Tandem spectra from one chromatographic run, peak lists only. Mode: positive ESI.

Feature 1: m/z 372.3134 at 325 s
372.3094 999
149.0593 481
313.2371 131
105.0353 85
268.2730 72
308.2826 72
115.0833 64
131.0879 62
119.0894 59
319.1148 59
352.2197 59
355.1927 59
127.1121 57
197.0372 57

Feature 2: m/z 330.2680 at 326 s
149.0601 999
105.0340 285
106.0499 110
150.0634 75

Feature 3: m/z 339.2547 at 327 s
337.1035 999
339.2502 202

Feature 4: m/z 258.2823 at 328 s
163.0754 999
225.1456 364
205.1263 351
124.0262 338
240.2677 338
158.0961 324
203.1774 324
211.1359 311
155.0408 297
195.1299 297
211.0973 283
221.1860 283
197.1489 270
204.1450 270

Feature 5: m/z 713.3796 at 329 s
713.3710 999
273.1723 37
101.0587 36
495.2568 34
441.2070 33
674.3734 31
711.4296 30
442.2135 26
642.3337 26
111.0455 25
675.3842 24
129.0542 23
404.2227 21
474.2802 21

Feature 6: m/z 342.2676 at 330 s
163.0759 999
106.0499 566
105.0334 312
219.2125 271
342.2661 223
164.0786 88
237.2207 87
121.1021 69
163.1475 57
220.2106 53
324.2546 47
137.1378 46
135.1180 41

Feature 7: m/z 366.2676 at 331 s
366.2627 999
348.2521 363
177.0917 258
243.1563 220
178.0928 81
105.0313 76
347.1842 64
109.1018 49
349.2606 48
305.1143 47
225.1519 46
244.1654 43
343.1289 43
346.0301 41

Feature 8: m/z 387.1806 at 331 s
387.1778 999
159.0750 153
341.1324 134
369.2744 132
281.2476 130
305.1093 120
323.1193 115
359.1400 97
132.0979 86
306.1121 86
385.3388 80
121.0963 76
328.2549 57
372.2462 57

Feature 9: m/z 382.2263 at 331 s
177.0919 999
243.1595 620
105.0330 293
347.1870 284
178.0987 141
149.0610 72
369.2777 72
177.9996 69
195.1008 69
320.3024 69
324.3327 69
348.1888 69
107.0862 66
155.0458 66

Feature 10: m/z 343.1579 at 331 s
163.0753 999
105.0346 331
193.1187 220
165.0820 182
291.1939 142
281.2443 93
327.2002 90
141.0936 87
107.0873 84
93.0050 80
307.1835 80
123.1155 77
177.1252 77
105.0701 74

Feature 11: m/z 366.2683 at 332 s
348.2525 999
177.0914 521
105.0330 304
243.1598 227
158.0816 217
267.1627 189
322.2336 185
341.1288 171
323.1175 147
349.2565 147
144.0995 143
170.0842 129
280.1876 122
353.6839 98

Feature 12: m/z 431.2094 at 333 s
341.1339 999
342.1434 588
397.2539 588
359.1458 509
429.2002 509
109.1029 470
284.0931 470
423.2478 470
117.0584 451
120.0852 451
135.0795 451
390.1562 451
195.9612 431
421.8050 431

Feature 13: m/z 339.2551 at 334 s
337.1042 999
339.2501 623
337.2340 126
319.2228 64
107.0852 48
265.2169 48
293.1767 47
185.0990 45
292.1120 43
292.2072 43
301.1838 43

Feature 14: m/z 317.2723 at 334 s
149.0601 999
263.2395 260
281.2493 233
150.0638 219
111.1150 192
105.0326 182
97.1015 149
245.2285 145
147.1091 128
193.1560 125
264.2431 122
279.1895 115
155.1485 111
181.1543 98

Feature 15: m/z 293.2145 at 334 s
275.1984 999
223.1309 972
149.0942 472
224.1361 409
95.0488 382
249.2162 372
277.1781 372
259.1993 363
121.1017 345
91.0536 327
257.2119 327
247.2101 318
291.1939 309
284.2004 291

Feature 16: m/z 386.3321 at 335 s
135.0795 999
305.1168 999
166.0571 935
131.1088 870
188.1522 870
343.1361 838
96.9952 806
293.2074 806
228.0962 773
327.1497 773
109.0614 741
236.1184 741
324.2180 741
327.0670 741

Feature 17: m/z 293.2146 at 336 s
151.1105 999
275.2025 268
165.1264 187
177.1300 168
223.1352 129
224.1402 129
149.1338 123
291.1922 116
121.0669 113
122.0719 113
277.2157 107
257.1941 103
278.2053 100
152.1194 94

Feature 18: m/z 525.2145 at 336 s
125.0624 999
254.1818 999
135.0818 962
223.1509 962
329.2715 962
131.0779 925
223.1264 925
247.2054 925
105.0375 888
253.1273 888
222.1422 851
247.1053 851
258.2494 851
372.2334 851

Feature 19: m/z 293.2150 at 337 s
293.2118 999
151.1113 930
275.1974 235
152.1148 219
291.1893 136
137.1000 129
177.1285 122
223.1327 115
247.2029 104
141.0930 102
178.1319 95
257.1865 81
152.1478 72
95.0863 69

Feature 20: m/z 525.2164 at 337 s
125.1003 999
467.0501 861
487.3337 861
523.3044 861
183.1022 826
287.0941 826
312.1944 826
337.1013 826
409.1320 826
434.2326 826
485.0276 826
211.1533 792
227.1401 792
251.1918 792

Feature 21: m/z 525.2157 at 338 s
525.2098 999
424.4803 122
522.3434 119
523.2281 112
523.3179 102
105.0348 95
203.1689 91
365.1359 88
261.1012 81
335.2701 81
163.0775 78
347.2359 75
355.2154 75
149.0585 71

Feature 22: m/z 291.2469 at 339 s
231.2081 999
141.1027 895
175.1463 744
121.0997 663
149.1324 591
248.2379 567
232.2178 456
149.0973 400
209.1636 368
109.1006 344
107.0850 336
161.1281 328
135.1148 320
249.2426 320

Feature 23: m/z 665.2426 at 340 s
351.1198 999
337.1061 296
352.1197 296
335.2099 126
338.1097 117
353.1284 108
339.1113 94
385.6997 82
510.2784 76
167.1014 73
478.0941 73
250.1278 70
332.3421 70
353.0884 70

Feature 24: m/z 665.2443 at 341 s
351.1189 999
337.1036 774
338.1087 315
352.1227 273
163.0725 92
339.1223 84
271.1565 76
247.9689 73
291.1581 73
226.1373 71
463.1864 71
353.1683 68
629.3119 68
130.0818 66

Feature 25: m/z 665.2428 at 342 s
351.1210 999
337.1023 659
352.1211 229
338.1065 158
339.1174 117
365.1274 94
353.1145 78
470.1923 69
636.0888 62
337.0565 59
513.3462 59
159.1159 57
231.2067 57
366.1511 57

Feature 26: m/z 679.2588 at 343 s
351.1206 999
365.1354 995
337.1049 662
352.1226 370
366.1382 322
338.1047 198
491.3174 161
488.1680 113
173.0968 102
316.3149 102
297.2012 99
351.1819 99
438.3443 99
388.1676 95

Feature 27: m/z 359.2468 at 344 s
163.0755 999
105.0328 504
199.1334 239
296.2945 164
164.0780 150
217.1437 139
357.1703 106
106.0507 75
163.1207 75
246.0968 75
322.2411 75
95.0506 72
115.0534 72
181.1169 72

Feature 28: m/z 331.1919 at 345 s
149.0594 999
105.0343 279
150.0638 158
112.8904 73
313.2774 71
177.1676 69
119.0482 64
217.1972 62
267.1343 59
275.1988 59
169.0967 57
267.2448 57
126.0986 55
185.1343 55

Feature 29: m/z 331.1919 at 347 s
149.0589 999
289.1536 136
105.0334 125
291.1069 111
163.0790 105
329.1989 89
301.1735 72
137.1324 69
182.9895 69
221.2214 69
141.9592 66
171.1142 66
329.1306 66
106.0363 64

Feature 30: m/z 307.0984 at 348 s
163.0756 999
291.1954 464
164.0779 238
105.0336 225
171.0995 159
305.2049 136
165.0900 128
245.1856 102
263.2078 102
273.1888 100
123.0802 95
179.1091 85
292.1967 77
95.0836 74

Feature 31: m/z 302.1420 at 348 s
163.0753 999
164.0776 286
105.0337 192
106.0372 51
107.0379 51

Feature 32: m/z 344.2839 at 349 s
106.0498 999
163.0753 377
239.2353 91
105.0336 88
327.2496 75
134.0416 51
164.0798 46

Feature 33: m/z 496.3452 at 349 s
496.3403 999
184.0722 202
478.3310 104
104.1082 99
319.1965 89
97.0677 74
105.0640 64
361.1761 64
384.7590 64
493.3130 62
103.0539 59
183.1026 59
185.0763 59
221.1476 59

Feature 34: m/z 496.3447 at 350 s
496.3409 999
184.0744 300
125.0014 213
478.3125 123
185.0802 116
104.1090 105
494.3350 95
493.3482 87
263.1261 69
301.2703 67
123.0802 64
193.0855 64
361.6601 64
365.2119 64

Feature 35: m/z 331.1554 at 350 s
149.0601 999
331.1530 552
105.0330 319
150.0628 194
155.1048 94
195.1355 73
113.0193 65
311.2114 65
329.3401 63
314.1367 60
137.1302 58
279.2307 58
106.0374 55
153.0886 55

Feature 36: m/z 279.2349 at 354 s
279.2316 999
95.0854 574
109.1000 363
195.1383 340
123.1167 303
243.2053 292
173.1306 278
135.1178 259
209.1522 240
191.1440 237
223.1678 222
91.0570 218
177.1272 189
131.0853 185

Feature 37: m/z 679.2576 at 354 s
337.1054 999
365.1351 530
366.1379 242
338.1068 233
677.3372 180
163.0707 128
317.1765 121
335.1831 77
339.1106 74
335.1557 72
105.0332 63
318.1744 56
263.1133 46
353.1971 46

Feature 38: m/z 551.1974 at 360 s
149.0596 999
193.0843 486
105.0338 317
150.0626 118
385.1285 96
341.0955 71
106.0356 60
163.0749 59
243.1763 46
352.1561 45
508.9762 42
528.4805 42
549.3576 42
327.2287 40

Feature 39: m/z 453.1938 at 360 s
453.1875 999
177.0879 158
277.2144 125
315.1770 115
174.1500 91
142.0753 85
420.3116 85
302.2925 82
177.1119 79
211.1358 79
125.1002 76
178.0021 76
209.1268 76
321.2338 76

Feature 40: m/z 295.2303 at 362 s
179.1431 999
277.2165 697
135.1168 441
215.0165 175
180.1449 157
107.0511 151
293.2122 151
113.0919 139
259.2071 136
121.1008 127
195.1418 127
278.2205 127
213.1611 121
95.0855 118

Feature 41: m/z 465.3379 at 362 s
465.3312 999
447.3188 441
326.1624 185
448.3268 160
297.2368 116
311.2323 116
191.1342 112
93.0701 108
147.0648 108
231.1492 108
295.0655 108
307.1521 104
327.1713 104
427.1156 104

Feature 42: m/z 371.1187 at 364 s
105.0329 999
163.0752 927
164.0736 112
369.1123 107
368.1419 95
235.0023 85
309.0961 85
357.0428 80
310.0925 73
253.0119 70
191.0113 68
262.9874 65
353.2670 61
135.9800 58

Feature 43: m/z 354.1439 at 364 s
163.0764 999
105.0332 883
293.1194 557
106.0368 420
173.0150 315
315.1736 294
335.1754 263
155.1077 252
299.0689 252
135.0426 231
149.1338 231
342.0799 231
294.1241 221
199.0407 210

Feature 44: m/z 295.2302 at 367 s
277.2161 999
151.1109 550
278.2179 329
241.1918 188
249.2222 180
147.1179 176
109.0995 159
231.2117 153
152.1167 147
107.0842 138
121.1007 138
135.1197 135
161.1308 114
175.1475 111

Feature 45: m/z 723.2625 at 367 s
381.1092 999
382.1125 212
383.1081 126

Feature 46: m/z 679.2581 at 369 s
365.1346 999
337.1031 492
366.1392 236
337.2047 79
338.1111 71

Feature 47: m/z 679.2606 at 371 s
365.1345 999
337.1044 426
366.1367 206
338.1021 133
677.4088 112
399.1763 66
382.2618 55
645.4199 49
364.1631 46
491.3253 46
339.1169 43
287.1748 42
351.1793 42
513.3371 42

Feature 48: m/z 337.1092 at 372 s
335.1233 999
314.6620 462
111.1185 403
295.1623 403
157.1250 373
160.0094 373
212.0962 373
153.0935 343
333.1871 343
168.9778 328
273.1220 328
283.1957 328
240.1534 313
267.2285 313

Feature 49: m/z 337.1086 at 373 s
335.1259 999
295.1642 253
321.2442 177
319.1361 134
119.0503 120
257.2406 115
119.0937 110
130.8858 110
183.0353 110
272.1112 110
176.0761 105
319.0046 105
255.1782 100
286.9760 100

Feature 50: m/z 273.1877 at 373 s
273.1841 999
255.1725 359
225.1267 340
197.1311 281
197.1907 155
142.0762 121
210.1043 121
147.1131 118
155.0853 118
198.1356 114
236.2070 108
256.1757 108
131.0883 96
158.0685 90

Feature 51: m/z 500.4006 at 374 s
500.3944 999
236.1481 218
482.3863 139
237.1523 115
497.3568 94
253.1463 80
209.1241 77
276.8804 77
317.2067 77
269.1107 74
125.0958 71
483.9158 71
420.2671 68
420.2997 68

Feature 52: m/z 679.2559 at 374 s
365.1350 999
337.1039 615
366.1420 510
338.1084 195
677.3336 110
367.1411 81
239.1320 76
163.0762 72
337.2034 69
385.2311 69
435.3230 62
439.3120 60
663.0225 58
363.2614 56

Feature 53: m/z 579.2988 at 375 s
301.1414 999
302.1444 179
337.2058 176
293.2057 99
307.2224 90
577.3409 85
463.3062 68
163.0674 63
319.1942 61
308.2418 57
559.3629 57
397.1709 52
531.2501 50
119.0894 49

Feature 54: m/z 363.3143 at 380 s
164.0784 999
163.0759 920
106.0380 596
105.0338 570
177.0961 245
243.0556 245
131.0473 228
166.0799 219
195.0438 210
147.1155 202
267.2090 202
106.0528 193
130.8357 193
135.0795 193

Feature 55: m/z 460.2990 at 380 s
363.3103 999
364.3164 318
195.1234 254
177.1080 223
133.0830 107
96.0887 92
217.1268 86
423.3298 86
95.0487 82
187.1091 82
113.1313 79
115.0577 79
119.0829 79
169.1905 79

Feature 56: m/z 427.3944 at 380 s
324.3263 999
325.3295 180
427.3893 139

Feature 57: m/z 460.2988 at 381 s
363.3080 999
364.3119 297
365.3134 109
133.0825 107
195.1249 97
380.3365 83
263.2325 68
403.3528 68
302.1406 63
389.1672 63
224.1680 61
303.3273 61
151.0974 56
196.9395 56

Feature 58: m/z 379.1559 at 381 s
379.1505 999
339.1560 81
145.1062 70
221.8815 70
201.1587 68
113.0954 65
243.0928 65
209.1183 62
290.2510 62
196.0142 60
205.2004 60
215.1740 60
360.2886 60
377.2798 60

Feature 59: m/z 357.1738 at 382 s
163.0751 999
105.0337 300
177.0904 291
119.0480 172
91.0545 74
178.0997 61
323.2628 49
290.1342 42
316.7182 42
336.1919 42
237.1829 40

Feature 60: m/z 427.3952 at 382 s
324.3288 999
325.3342 210
326.3329 151
286.2321 122
166.0901 113
180.1442 113
107.0894 109
145.0918 109
407.3200 109
357.2192 105
140.0986 101
384.1859 101
412.3067 101
119.0786 97

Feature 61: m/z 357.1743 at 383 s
163.0749 999
105.0324 383
177.0905 366
119.0466 118
164.0779 97
355.3018 97
319.2242 76
97.0637 69
178.0981 61
173.0654 57
255.2227 55
231.2158 53
339.1991 53
305.2523 50

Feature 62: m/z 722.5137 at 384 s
379.1501 999
365.1339 694
366.1399 514
380.1463 359
705.4753 347
177.1145 263
706.4904 239
427.2776 185
353.2203 167
381.2216 156
409.2576 156
141.0250 150
153.0909 150
185.0827 150

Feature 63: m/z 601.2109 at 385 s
601.2037 999
319.2236 79
365.1375 36
105.0343 31
320.2349 31
141.1134 30
261.1111 27
593.9216 27
379.1512 25
233.0780 23
301.2253 22
343.1090 22
149.0606 21
365.0143 21

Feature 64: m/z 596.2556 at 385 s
149.0602 999
163.0755 651
193.0859 520
105.0334 475
341.1023 358
399.1425 214
369.1358 176
319.2246 162
150.0594 121
221.1130 121
593.3263 117
293.2006 110
215.0894 103
370.1428 103

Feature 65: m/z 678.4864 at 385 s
365.1368 999
661.4482 329
379.1495 262
337.1086 246
366.1358 244
338.1070 148
177.1129 132
662.4614 106
337.2377 101
635.3918 95
247.2005 87
259.1545 80
301.2184 77
660.4136 77

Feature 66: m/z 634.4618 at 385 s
319.2231 999
617.4221 931
337.0988 890
618.4268 582
365.1371 472
133.0839 315
337.2297 308
253.1399 301
341.1996 287
121.0652 260
553.2892 260
247.2010 253
475.3370 240
291.2340 226

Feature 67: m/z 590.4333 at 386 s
590.4271 999
573.3970 398
574.3996 328
291.2311 162
133.0841 135
335.2616 133
93.0683 77
131.0701 77
319.2262 77
118.0809 75
177.1111 71
587.3665 71
353.2003 65
351.1682 61

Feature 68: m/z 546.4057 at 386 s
546.4004 999
529.3733 978
403.2304 350
343.2223 283
530.3804 207
325.2124 177
387.2544 152
177.1105 149
531.3798 140
405.2439 131
291.2327 122
253.1384 116
271.1570 113
342.2197 113

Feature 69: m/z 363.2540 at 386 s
363.2514 999
164.0789 854
163.0762 767
243.0987 232
244.1014 232
106.0358 221
105.0351 197
155.1003 163
179.0038 163
81.1103 151
277.1429 145
195.1133 139
214.2039 134
322.1306 134

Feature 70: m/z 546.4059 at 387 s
529.3691 999
403.2321 410
291.2343 384
530.3843 256
343.2227 248
544.3328 196
335.2510 192
221.1364 184
344.2288 179
247.2026 166
263.1582 158
404.2415 149
531.3788 145
289.1730 141

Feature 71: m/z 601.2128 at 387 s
601.2054 999
300.2511 154
105.0325 35
234.0859 32
342.1033 30
302.1366 30
593.9126 30
265.1652 28
599.3946 28
133.0879 27
149.0580 27
233.0765 27
322.2410 25
163.0749 25

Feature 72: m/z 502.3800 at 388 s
407.3367 999
485.3473 479
424.3622 332
359.2061 274
408.3393 197
502.3740 179
486.3472 174
425.3647 148
292.2320 106
239.1466 99
221.1390 89
133.0836 85
360.2068 72
93.0701 65

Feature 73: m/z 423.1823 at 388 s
423.1765 999
407.3356 117
420.2838 80
421.2928 74
133.0909 57
408.3404 41
239.1475 37
301.1377 37
177.1119 36
294.1172 35
149.0123 34
309.0829 34
95.0875 30
233.2277 29

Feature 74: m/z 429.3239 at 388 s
189.1211 999
111.0829 953
427.3469 883
149.0246 837
316.2088 674
188.1059 604
117.0541 581
273.1706 581
324.3260 581
362.2162 581
412.3034 581
227.1940 534
99.0425 511
126.1254 511

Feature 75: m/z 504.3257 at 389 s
407.3351 999
408.3358 444
424.3637 343
485.3469 176
239.1466 164
425.3685 135
486.3423 115
177.1105 85
359.2118 65
305.1685 64
133.0868 56
213.2243 56
165.0906 55
301.2738 55

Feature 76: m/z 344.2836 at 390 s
163.0747 999
105.0330 333
164.0778 88
155.1102 63
106.0480 48
111.0472 46
217.1239 45
324.1751 42
285.2675 40

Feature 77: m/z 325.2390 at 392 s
325.2343 999
323.2518 164
199.0251 91
285.2746 59
133.0993 55
277.2092 51
217.0328 49
283.2710 47
293.2429 41
193.1628 40
225.0411 37
265.1455 37
152.0815 36
197.0734 36

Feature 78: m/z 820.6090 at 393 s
803.5617 999
804.5928 879
817.5881 879
245.0562 599
474.0464 579
211.0407 559
291.2498 559
342.1206 559
799.9709 559
164.1127 500
235.0291 500
818.5951 500
254.1535 480
277.0790 480

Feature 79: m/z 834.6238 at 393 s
834.6121 999
817.6003 86
427.1510 83
107.0833 63
607.2900 58
315.2868 51
428.1426 51
507.2959 49
102.0653 45
283.1089 45
780.4303 45
165.0923 41
619.3902 41
177.1080 40

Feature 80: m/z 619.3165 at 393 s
619.3091 999
499.3611 110
319.2235 99
142.9389 90
321.2388 58
500.3670 58
265.1024 55
239.0878 40
501.3580 39
539.3453 39
495.3166 32
337.0949 31
237.0698 30
177.1101 28

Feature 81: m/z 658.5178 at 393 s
365.1346 999
641.4847 630
642.4805 377
353.2118 284
640.4183 269
317.2085 254
164.0898 246
561.4025 246
639.4424 238
366.1344 223
485.2773 223
111.1144 215
300.1877 215
314.2144 215

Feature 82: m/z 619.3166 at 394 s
619.3099 999
499.3617 126
319.2226 48
500.3631 42
142.9377 40
616.4814 37
321.2376 35
515.3446 35
239.0897 34
539.3522 26
195.0593 21
617.4929 20
131.0060 19
237.0740 19

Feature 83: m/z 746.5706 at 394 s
746.5601 999
729.5423 193
133.0836 115
730.5417 88
547.3340 72
177.1165 66
427.1465 64
271.2697 59
315.2879 47
585.3685 43
210.1231 40
744.5507 40
227.1222 39
353.2128 39

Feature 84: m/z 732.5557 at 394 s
732.5450 999
715.5223 165
133.0849 96
397.2463 87
365.1350 84
729.5331 55
507.3049 44
324.0500 42
547.3421 42
343.2322 39
406.6985 39
561.3824 39
97.1108 37
271.2701 37

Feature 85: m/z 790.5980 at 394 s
773.5646 999
774.5463 465
431.7502 360
337.1735 349
365.1323 337
177.1109 325
655.6297 325
115.9917 314
133.0867 314
263.2391 314
134.0900 302
232.0330 302
583.3833 302
163.0733 290

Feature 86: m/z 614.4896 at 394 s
614.4822 999
597.4593 353
415.2421 251
189.0397 165
233.0695 155
337.1043 150
133.0854 147
319.2203 132
100.9934 129
177.1139 129
612.4612 126
533.3405 114
598.4499 108
342.7829 102

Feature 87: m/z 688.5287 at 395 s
688.5197 999
671.4945 196
221.1367 80
353.2175 74
672.4924 72
133.0855 55
315.2849 55
685.4953 46
257.2477 42
397.2353 39
504.2998 38
673.4886 34
265.1620 31
117.0937 29

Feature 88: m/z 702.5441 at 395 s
702.5371 999
685.5066 137
605.4230 96
686.5154 86
365.1337 77
163.0731 44
606.4207 43
271.2617 39
265.1602 37
133.0883 36
503.3099 33
359.3081 32
343.1498 29
699.4573 28

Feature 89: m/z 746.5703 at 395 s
746.5634 999
729.5322 159
730.5356 88
547.3368 66
133.0798 65
223.1468 54
215.0691 45
663.3442 45
365.1295 43
328.0424 42
337.1029 42
498.7378 42
664.2877 42
315.2549 40

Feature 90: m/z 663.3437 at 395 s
663.3361 999
543.3857 365
544.3878 153
660.5205 135
365.1360 106
142.9390 81
239.0869 58
545.3842 55
643.4901 54
564.4023 52
563.4034 49
301.2703 47
499.3627 47
660.3980 47

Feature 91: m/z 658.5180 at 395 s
658.5100 999
561.3948 688
641.4838 270
562.4009 148
642.4836 83
543.3834 82
577.3614 76
459.2841 60
133.0875 58
177.1115 58
221.1381 54
233.0706 45
365.1364 44
563.3946 41

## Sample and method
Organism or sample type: Homo sapiens
MS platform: maXis
Study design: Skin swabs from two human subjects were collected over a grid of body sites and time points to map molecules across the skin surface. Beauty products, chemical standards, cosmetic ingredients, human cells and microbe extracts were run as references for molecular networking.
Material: skin swab
Dataset: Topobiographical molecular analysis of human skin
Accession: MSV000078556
